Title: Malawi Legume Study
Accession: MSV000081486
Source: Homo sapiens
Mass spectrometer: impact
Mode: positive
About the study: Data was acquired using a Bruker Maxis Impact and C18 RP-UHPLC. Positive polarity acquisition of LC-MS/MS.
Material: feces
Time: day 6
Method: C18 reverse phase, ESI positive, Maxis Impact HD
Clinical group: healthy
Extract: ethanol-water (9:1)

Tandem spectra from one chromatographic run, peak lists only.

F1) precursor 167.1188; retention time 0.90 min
84.9590 100
86.8917 5
87.0419 10
90.9576 6
96.0428 7
102.9675 7
111.0090 5
113.0252 8
121.0857 15
122.0236 5
122.0944 9
124.0891 15
125.9883 17
127.0615 4
137.0085 7
139.1247 6
140.0269 8
143.9939 18
149.0396 6
150.0671 7
151.0103 5
152.9960 9
162.0059 17
167.1169 21

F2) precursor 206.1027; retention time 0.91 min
117.0547 5
118.0639 10
119.0712 4
132.0815 3
142.0612 3
143.0716 4
143.9989 3
144.0825 8
145.0828 3
146.0584 31
146.9621 3
147.0519 3
159.0826 5
160.9938 5
162.0097 6
170.0490 3
183.9865 3
187.1251 4
188.0702 100
189.0746 6
198.0127 2

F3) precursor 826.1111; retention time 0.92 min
144.0803 8
146.0564 8
188.0721 13
205.0697 8
297.1401 10
392.9906 8
452.7577 8
453.0401 11
460.9868 18
465.0767 9
475.9455 9
480.0517 11
484.0383 8
513.6027 8
558.0324 8
567.9822 11
581.8350 14
622.0281 100
623.0421 11
625.0472 10
638.4806 9
643.9919 8
645.0063 11
696.0225 8
719.9893 9
722.4557 8
724.9908 10
785.9256 9

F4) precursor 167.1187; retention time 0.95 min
84.9590 100
102.9731 19
108.0435 4
120.9833 4
125.9880 22
137.9833 6
139.1185 5
141.0430 7
143.9990 35
144.9583 4
149.1003 5
149.9681 5
162.0072 18
167.1175 5

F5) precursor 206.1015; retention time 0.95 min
84.9614 3
116.0591 2
117.0665 2
118.0652 16
119.0703 3
122.0034 2
130.0633 3
132.0827 4
142.0632 2
143.0740 2
144.0827 9
146.0594 23
147.0613 3
159.0967 3
160.0942 3
176.9933 3
179.1306 3
188.0426 3
188.0714 100
189.0723 19
191.0483 2
195.2385 3
204.0617 2

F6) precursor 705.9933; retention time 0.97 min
82.9439 6
178.9903 6
228.1379 9
271.9289 6
371.7713 10
374.8533 6
396.4701 11
412.0354 6
431.9812 7
451.0486 6
453.1865 7
461.0391 8
498.6984 6
508.6983 6
516.6194 8
521.0754 7
561.1983 6
570.0250 6
575.9603 8
602.0224 25
603.9725 9
622.0137 11
631.9824 8
644.0121 100
645.0081 27
662.8047 8
679.9719 6
685.9749 22

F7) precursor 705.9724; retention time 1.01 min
89.1062 5
201.0184 6
248.0341 5
311.9333 6
378.9697 8
432.8138 7
436.4105 6
446.7216 6
462.5051 5
487.4409 8
513.0071 8
547.9752 7
550.9767 8
551.7757 5
558.4340 6
568.0638 7
569.7697 5
582.0157 8
584.8171 7
602.0237 15
622.0255 6
623.1204 8
642.9252 6
643.9130 9
644.0121 100
645.0343 19
646.2422 7
660.6124 8

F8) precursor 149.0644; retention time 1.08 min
84.9599 64
102.0550 71
122.0165 93
130.0511 64
132.0022 100

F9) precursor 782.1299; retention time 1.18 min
144.0801 92
145.0807 9
157.0829 5
161.1077 100
162.1136 12
219.0246 6
245.9416 5
269.8991 5
319.0241 6
349.1716 6
373.8323 5
378.0131 6
398.0218 5
441.5363 5
466.9970 6
481.4951 6
519.9459 6
526.5493 8
539.1387 7
580.5762 5
602.0186 5
603.0527 7
621.9845 13
622.0292 18
644.0139 6
678.4717 7
741.0115 6
754.0088 5

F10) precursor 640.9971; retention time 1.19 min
167.9413 24
205.9627 21
213.0682 28
246.9218 16
287.0577 21
311.9529 19
318.9915 20
329.9261 20
342.0624 29
345.0104 17
357.2615 20
373.9717 31
420.4968 40
423.8901 19
441.3719 35
454.9988 32
475.4626 19
487.9852 20
493.3743 20
537.9771 24
542.0011 23
567.1329 23
582.0158 64
602.0276 100
602.8457 25
603.0266 41
619.9623 32
622.0440 25

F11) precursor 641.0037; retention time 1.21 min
160.0305 7
202.9725 13
220.0663 9
227.9532 12
231.9040 9
244.9273 14
292.9832 11
312.9862 8
316.9887 12
331.9607 10
332.0014 16
375.9834 8
410.1001 11
456.9645 13
479.9989 17
492.8632 8
502.9897 9
518.0057 12
542.0068 9
544.3525 8
562.5065 8
562.7651 10
582.0120 12
593.0856 12
602.0247 46
617.9532 11
622.0048 9
641.0030 100

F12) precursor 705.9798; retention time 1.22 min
86.0826 4
205.9549 5
225.8773 4
267.9435 4
294.9665 6
309.9555 4
310.9772 4
352.9411 4
386.4638 5
386.9999 5
418.9661 5
434.9695 5
475.4197 5
486.0286 4
496.0732 4
538.0209 4
541.5332 4
558.8182 4
580.6448 4
582.0085 4
601.9598 4
602.0205 21
643.2270 4
644.0110 100
645.0120 10
646.9068 5
668.0128 5
705.9794 38

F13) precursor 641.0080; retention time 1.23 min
227.9344 8
230.9263 8
249.9893 16
250.9254 9
274.9303 8
276.9590 10
295.9398 8
322.0689 10
362.0389 8
373.9621 14
376.9594 10
412.9680 8
417.9622 10
431.4437 8
447.9505 10
455.9897 10
489.9713 8
494.1705 10
519.9900 9
520.8127 9
530.5900 8
543.0042 8
552.1005 8
582.9123 8
602.0244 47
603.0275 26
622.0319 11
641.0092 100

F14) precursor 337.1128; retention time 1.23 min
86.0948 69
100.0777 56
112.9759 95
114.0924 44
155.0284 87
158.9933 54
168.0393 77
176.9811 46
188.9846 46
201.0104 74
204.9982 64
206.9848 77
214.0060 67
220.1384 62
235.0992 69
239.2464 49
242.0922 90
248.9668 64
251.0225 49
251.1058 44
258.0257 74
263.0815 46
293.8600 59
294.9600 44
297.1405 67
330.9778 51
331.2143 100

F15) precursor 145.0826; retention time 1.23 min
81.0658 43
84.9521 22
88.0227 43
98.0312 30
99.0426 52
115.0531 34
116.0571 32
116.9928 26
117.0711 58
122.0182 91
124.0308 43
127.0379 43
132.0345 27
134.0352 23
143.0746 32
145.0814 100

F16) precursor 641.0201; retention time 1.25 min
204.9815 16
243.9307 22
262.9327 19
289.9431 31
317.9790 18
318.8893 15
358.0302 17
360.1180 18
432.9625 21
435.8958 23
435.9864 18
455.0208 24
455.9872 33
458.8129 15
493.3972 17
528.9645 16
540.0121 22
548.8452 28
561.8644 26
572.8482 18
582.0175 28
601.9662 20
602.0235 100
602.0790 22
603.0236 42
617.9722 16
630.8804 16
634.1331 16

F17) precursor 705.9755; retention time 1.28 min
86.9068 3
186.0166 4
189.9907 4
200.9970 4
276.9970 3
303.9347 4
305.9647 3
354.9658 5
371.0023 4
399.0759 4
401.9702 3
424.4178 3
446.9039 4
464.9610 3
500.9113 3
548.9536 5
559.0637 3
576.7241 5
602.0242 18
603.0264 4
614.5977 3
622.0288 11
643.7584 5
643.9475 7
644.0123 100
645.0206 18
646.0106 4
705.9851 38

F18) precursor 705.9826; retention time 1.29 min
102.9691 6
129.1035 7
221.9735 6
228.9121 6
254.9069 7
310.8653 5
372.0814 4
392.9898 5
400.7718 7
458.3271 6
494.2299 6
531.2717 5
562.0963 4
562.9182 7
569.0131 5
578.7942 5
582.0161 5
583.0143 5
599.5027 5
602.0234 27
622.0139 5
622.0492 8
643.9403 5
644.0129 100
645.0206 10
685.9799 6
687.9257 5
705.9835 49

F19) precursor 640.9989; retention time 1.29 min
100.0884 24
168.9689 15
173.0836 24
182.9939 17
227.9629 20
250.0789 18
267.9407 19
278.9536 18
305.9606 14
326.9269 17
375.9297 15
390.9371 20
436.8170 15
439.3990 16
536.4495 21
540.9161 14
552.9064 16
562.4617 14
563.0212 16
563.4398 17
572.7350 14
582.8829 14
598.4886 20
601.9666 20
602.0236 100
605.0657 15
617.9609 21
641.0061 79

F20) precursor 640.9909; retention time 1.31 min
182.9692 17
239.0248 15
245.9491 17
268.9255 15
287.9576 15
313.2076 15
316.9489 29
326.0477 15
327.9109 16
337.1002 14
337.8850 16
340.9023 15
376.0901 14
399.8845 15
418.2252 14
447.0690 15
457.9847 14
470.9923 14
473.1080 15
517.9924 17
524.8310 19
540.0211 34
563.0074 15
572.0045 17
601.8670 29
602.0254 100
622.0223 43
636.0786 16

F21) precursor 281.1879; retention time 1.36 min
81.0645 6
85.1092 7
86.0940 15
93.0671 6
103.1239 21
109.0886 5
113.1349 6
137.0577 29
139.1010 5
165.1677 7
180.0243 8
221.1160 5
222.0840 7
227.0206 9
228.0261 6
231.9373 5
235.0547 5
239.0446 7
248.8760 5
249.1427 6
255.0157 11
259.0112 5
263.1210 6
263.1838 9
263.2410 6
274.1215 8
274.9164 9
281.1883 100

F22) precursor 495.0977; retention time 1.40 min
147.0104 3
182.9996 2
183.0333 8
201.0452 17
209.0050 3
209.0442 4
219.0534 3
222.9871 2
227.0243 13
245.0341 31
263.0461 7
343.0454 6
344.0477 2
347.0559 3
357.9455 2
361.0602 100
362.0645 20
363.0663 7
365.0501 3
379.0773 3
385.0835 2
415.0921 2

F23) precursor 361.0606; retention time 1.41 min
107.0470 17
172.0336 11
176.9777 10
183.0374 9
186.9277 8
201.0213 10
202.0569 10
209.9071 8
210.0254 8
217.0765 11
224.9841 8
227.0204 17
244.9901 8
245.0331 39
247.0896 13
263.0433 8
267.0004 11
269.0327 9
294.9102 9
319.0316 11
329.9184 8
335.6776 11
340.9971 8
343.0339 13
345.0502 10
352.3554 10
359.0282 18
361.0593 100

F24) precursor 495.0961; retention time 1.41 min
147.0118 6
163.0054 3
165.0236 3
167.0079 3
183.0352 9
191.0037 5
201.0417 4
209.0129 10
219.0607 4
227.0242 16
229.2080 4
245.0330 35
246.0329 4
255.0170 3
263.0435 5
294.7189 2
340.0997 2
343.0495 8
345.1508 2
361.0126 5
361.0600 100
362.0629 17
363.0660 7
363.1874 3
379.0786 3
384.0733 2
447.2384 2

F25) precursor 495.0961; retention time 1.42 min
147.0120 5
165.0240 7
166.0269 2
169.0183 2
169.1313 2
181.0182 2
183.0341 6
197.0114 2
199.0302 2
201.0428 7
209.0133 6
216.1028 3
226.9999 3
227.0253 6
244.9982 3
245.0353 46
246.0422 4
262.9847 2
263.0435 5
294.0788 3
343.0570 7
361.0594 100
362.0562 14
363.0653 5
365.0520 4

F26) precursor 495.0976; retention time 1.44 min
126.0912 2
147.0154 2
153.0635 2
160.9929 3
165.0262 7
166.0270 2
167.0047 3
178.9973 2
181.0209 4
183.0371 8
187.0270 3
201.0445 11
209.0141 5
213.0113 3
219.0558 5
227.0224 11
245.0334 58
246.0379 3
246.1189 2
263.0445 9
281.0366 2
321.2299 3
342.1567 2
343.0500 11
361.0591 100
362.0655 34
363.0715 5
365.0544 4

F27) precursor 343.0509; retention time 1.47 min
84.0822 10
99.0485 13
107.0523 15
131.9873 12
151.0064 9
161.0186 8
163.0730 6
164.0264 6
165.0221 22
177.1036 7
178.0681 6
182.0600 8
183.0332 32
191.0039 7
194.0439 9
199.0327 11
201.0227 8
201.0445 26
209.0133 25
219.0512 10
221.0366 10
227.0305 11
245.0359 100
250.0421 6
260.0603 8
267.1492 12
301.0605 7
343.0539 23

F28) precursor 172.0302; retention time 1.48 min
84.9598 6
85.9451 4
88.9557 6
102.9708 5
107.0480 100
108.0538 9
140.0062 5
140.9833 3
147.0164 4
148.0206 7
149.9415 5
150.0147 32
155.0713 3
160.9910 5
162.0113 8
165.0199 4
167.0222 3
167.0417 6
172.0304 11

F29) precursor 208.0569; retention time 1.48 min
84.0793 6
84.9585 6
107.0437 7
130.0388 7
134.0570 6
136.0741 4
144.0513 9
161.0200 8
162.0549 100
163.0543 7
179.9873 10
184.9953 7
190.0512 17
197.0124 4

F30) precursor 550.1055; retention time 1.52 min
127.0399 7
197.0255 8
202.0228 18
210.0440 14
218.0135 8
220.0292 15
236.0313 10
238.0385 13
245.0314 7
245.2747 8
256.0435 7
263.9646 9
264.0197 48
273.0541 8
282.0314 59
283.0275 15
348.9996 9
395.0539 8
398.0556 100
399.0556 17
450.9994 8
472.0181 10
480.0187 8
494.9901 9
507.1926 8
523.8227 12
532.9765 8
548.0743 10

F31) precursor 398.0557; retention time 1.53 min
144.0470 8
157.0952 7
186.0469 6
202.0184 19
210.0403 12
218.0203 6
220.0229 12
228.0565 13
229.1539 7
232.0974 5
238.0424 7
242.0384 10
247.0058 7
250.1243 8
254.0341 8
256.0505 44
257.0531 5
264.0140 24
282.0268 100
283.0369 11
301.0453 21
330.8779 7
331.9523 5
332.9756 10
356.9954 6
357.9828 6
372.6956 7
389.1021 6

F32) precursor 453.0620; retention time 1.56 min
81.0669 7
125.0574 5
143.0161 7
162.0571 20
170.1015 7
174.0196 7
202.0184 11
210.0415 21
220.0333 24
238.0380 22
246.0050 9
254.0332 9
256.0501 17
257.0546 14
263.8250 5
264.0177 17
265.0124 5
282.0303 100
283.0357 28
289.9572 5
300.0405 16
306.0234 5
350.0539 7
358.2886 8
359.1680 7
407.1902 5
435.9305 6
453.0555 54

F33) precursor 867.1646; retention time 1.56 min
138.0537 4
202.0169 6
236.0168 3
246.0052 9
253.9200 3
254.0325 3
256.0496 4
264.0201 18
279.0646 3
282.0296 58
283.0325 6
300.0079 3
300.0381 10
453.0615 100
453.5470 3
454.0684 21
455.0235 4
455.0630 6
471.0714 72
472.0777 17
473.0806 3
475.0574 3
556.5885 4
659.9773 3
660.1132 40
661.1220 10
698.0528 5
709.8843 3

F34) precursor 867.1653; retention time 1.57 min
146.8445 3
203.0094 3
210.0477 3
219.0228 3
220.0301 3
236.0205 6
238.0393 8
246.0103 9
264.0185 23
282.0289 62
283.0297 3
300.0401 12
453.0107 8
453.0623 100
454.0024 3
454.0684 27
455.0611 5
456.0748 5
457.0561 6
471.0234 5
471.0702 52
472.0705 6
472.5447 3
473.0792 6
645.0368 3
660.1188 37
661.1201 8
698.0558 4

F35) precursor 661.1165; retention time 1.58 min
162.0574 7
174.0220 4
202.0213 11
208.0613 13
209.0666 3
210.0471 6
218.0148 3
220.0311 6
236.0218 3
238.0387 16
246.0112 6
252.0205 7
255.0331 3
256.0498 8
264.0206 25
273.0217 8
282.0290 70
283.0500 4
300.0430 15
359.0379 7
442.0316 3
453.0605 100
454.0648 20
471.0697 45
472.0789 8
492.0108 3
509.0194 4
527.0145 3

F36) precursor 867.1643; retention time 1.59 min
192.0345 2
208.0600 6
220.0276 5
238.0388 9
246.0090 13
254.0349 6
256.0491 6
264.0166 14
270.0341 2
281.9912 2
282.0291 63
282.1610 3
283.0362 15
300.0412 10
301.0481 4
453.0625 100
453.4874 2
454.0664 33
455.0825 9
471.0742 43
472.0735 15
473.0782 4
509.0406 3
605.6921 3
660.1100 51
661.1192 17
662.1266 3
698.0496 2

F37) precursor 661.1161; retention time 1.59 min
162.0565 5
174.0195 3
190.0531 10
202.0191 7
208.0597 7
210.0452 5
218.0151 3
220.0296 6
238.0391 6
246.0078 11
252.0183 3
256.0517 7
264.0179 18
273.0175 8
281.9810 3
282.0280 61
283.0326 8
284.0333 4
300.0423 12
359.0404 6
400.9939 3
411.0837 3
453.0626 100
454.0663 19
455.0659 6
459.0713 3
471.0726 40
472.0703 5

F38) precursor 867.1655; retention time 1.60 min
208.0621 3
220.0311 4
236.0220 2
246.0109 6
254.0333 2
256.0519 4
264.0191 24
282.0299 45
283.0313 8
300.0368 6
453.0604 100
454.0688 14
456.0624 2
457.0510 2
471.0729 36
472.0723 8
475.0825 2
556.5905 4
660.0435 2
660.1131 42
661.1207 14
662.1196 2
698.0750 2

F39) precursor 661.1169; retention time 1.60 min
162.0511 7
190.0491 10
192.0301 5
202.0215 17
208.0181 3
208.0601 28
209.0609 4
220.0283 11
228.0556 5
238.0390 10
239.0404 3
246.0057 9
252.0265 10
254.0269 4
255.0123 4
255.0372 5
256.0522 10
264.0164 22
273.0253 11
282.0287 61
283.0321 9
300.0421 17
453.0616 100
454.0616 31
455.0574 9
471.0711 56
472.0730 10
474.0647 4

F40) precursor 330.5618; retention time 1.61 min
81.0427 4
134.0557 8
149.0633 7
162.0546 70
163.0587 18
174.0162 4
190.0205 8
190.0489 26
202.0227 14
208.0624 47
211.0485 4
219.1097 4
220.0318 11
228.0553 9
236.0397 6
238.0379 15
246.0053 6
254.0359 10
256.0464 19
257.0661 4
264.0103 10
268.0344 4
268.1593 4
278.0218 6
282.0278 100
283.0288 10
287.0223 4
300.0381 25

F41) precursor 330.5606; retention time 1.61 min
79.9016 4
144.0460 10
149.0616 17
162.0547 100
163.0613 13
190.0498 32
192.0336 3
202.0191 6
208.0598 60
209.0634 7
220.0282 16
228.0530 3
234.0188 4
236.0410 6
238.0395 10
246.0051 4
254.0332 19
255.0354 5
255.1124 5
256.0487 21
263.9847 4
264.0175 17
282.0288 79
283.0285 9
286.0122 4
300.0373 27
310.0275 5
328.0236 3

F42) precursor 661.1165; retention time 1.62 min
162.0549 17
190.0503 5
200.0002 4
202.0228 5
208.0630 21
209.0644 4
210.0415 5
220.0271 7
238.0394 6
246.0119 7
256.0486 5
257.0565 4
264.0187 28
265.0174 5
273.0255 10
282.0305 58
283.0400 6
300.0370 5
359.0537 4
446.0666 3
452.9008 4
453.0626 100
454.0618 21
455.0614 5
471.0732 47
472.0762 6
509.0234 3
640.9946 3

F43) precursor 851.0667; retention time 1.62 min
220.0272 2
230.0135 11
230.0422 100
231.0224 3
231.0470 13
282.0269 4
365.0706 4
368.9404 3
387.1407 3
396.9553 3
407.0403 3
424.9413 4
437.0863 7
438.0973 3
440.0567 3
453.0524 4
457.0720 3
472.0529 3
472.5234 4
490.0253 4
509.0231 3
630.5820 3
641.1465 3
644.0148 15
645.1579 3
646.1097 7
647.0785 3
765.0129 3

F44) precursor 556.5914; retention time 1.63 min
134.9633 9
162.0217 7
162.0533 26
190.0498 39
203.0208 8
208.0155 17
208.0604 100
209.0590 12
210.0699 12
230.0397 10
236.0235 8
238.0388 18
256.0519 26
263.8965 11
264.0224 13
266.0244 8
273.0144 8
274.0194 11
282.0276 56
283.0229 9
286.0235 7
302.0087 9
359.0428 33
445.1776 11
453.0598 48
509.0041 14
527.0443 8
530.3065 8

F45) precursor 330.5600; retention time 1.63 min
144.0440 12
149.0595 13
162.0557 100
163.0585 10
174.0227 7
190.0193 5
190.0508 21
192.0318 5
202.0211 9
208.0623 15
210.0476 4
218.0140 4
220.0300 10
228.0569 5
236.0208 10
236.0419 8
238.0386 11
250.0145 3
254.0337 5
256.0509 18
264.0148 11
279.2796 4
281.9849 5
282.0266 69
283.0284 7
284.0215 4
300.0396 18
303.0054 4

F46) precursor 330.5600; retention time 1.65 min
120.0402 8
132.1196 8
140.0699 13
149.0601 32
158.9970 9
162.0570 100
171.1138 12
190.0499 13
208.0622 29
209.0599 17
210.0453 12
214.1324 9
220.0289 12
228.0540 18
235.0097 9
236.0212 16
236.0463 9
238.0460 11
239.0214 9
256.0542 18
263.9760 13
264.0229 21
265.0270 8
282.0291 98
283.0310 12
300.0428 16
310.0200 8
320.1898 9

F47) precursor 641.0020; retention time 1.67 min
239.0811 9
279.1302 9
282.0465 7
309.9568 7
320.0667 9
331.9509 8
340.0013 11
354.0435 8
416.4879 9
419.2511 22
421.8875 8
428.4491 8
431.8236 9
434.1071 12
437.0752 8
457.9067 10
490.0629 7
491.5086 8
497.9540 9
499.9137 7
517.0620 9
542.0104 17
554.2293 8
556.5284 8
602.0165 25
603.0361 21
622.0275 7
641.0013 100

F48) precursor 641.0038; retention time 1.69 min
82.0293 8
142.9995 12
185.0936 7
186.9701 8
210.0451 14
228.9341 7
252.0310 15
252.9297 7
268.9344 6
309.0076 6
330.1388 8
385.2413 6
393.9784 10
414.2526 6
417.9508 6
478.7131 6
489.9904 7
518.0057 8
540.0038 12
556.5184 13
564.9246 6
577.9453 6
597.0336 6
598.1280 8
602.0281 37
603.0242 8
622.0233 6
641.0025 100

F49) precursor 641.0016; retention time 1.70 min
185.0433 6
204.0648 6
209.9902 6
267.9412 8
270.9206 9
336.0011 6
356.0585 6
371.9448 6
373.9668 6
406.4846 6
407.3618 12
411.9917 7
456.0431 7
468.0130 6
475.9311 9
517.9210 7
534.5091 7
540.9335 6
542.0180 6
582.0212 8
587.9996 6
602.0200 23
603.0245 14
621.9383 7
622.0244 6
635.1603 6
637.9672 9
641.0004 100

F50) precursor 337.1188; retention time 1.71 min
99.0753 8
107.0491 12
114.0935 9
116.9869 4
149.0594 5
163.0861 4
168.0861 5
173.0942 14
188.1747 5
190.0167 5
202.0210 5
206.0724 5
206.1148 100
207.1203 18
219.0701 5
219.0916 6
235.1114 5
238.0391 6
238.9832 4
254.1342 5
272.2826 7
277.0740 6
282.0273 17
293.0627 8
319.1952 5
331.2150 5

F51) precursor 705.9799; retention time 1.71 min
84.9583 6
191.9512 7
251.0434 8
252.0368 7
309.9728 9
311.9467 6
340.2628 6
370.9832 6
371.9762 10
435.9790 7
449.9227 6
453.9794 9
477.9934 7
484.2179 8
517.9986 9
522.0065 8
540.0262 7
550.9461 6
599.9266 6
602.0270 20
612.8757 6
621.9388 6
631.0135 6
644.0100 100
645.0137 22
646.0043 11
677.9937 6
705.9843 25
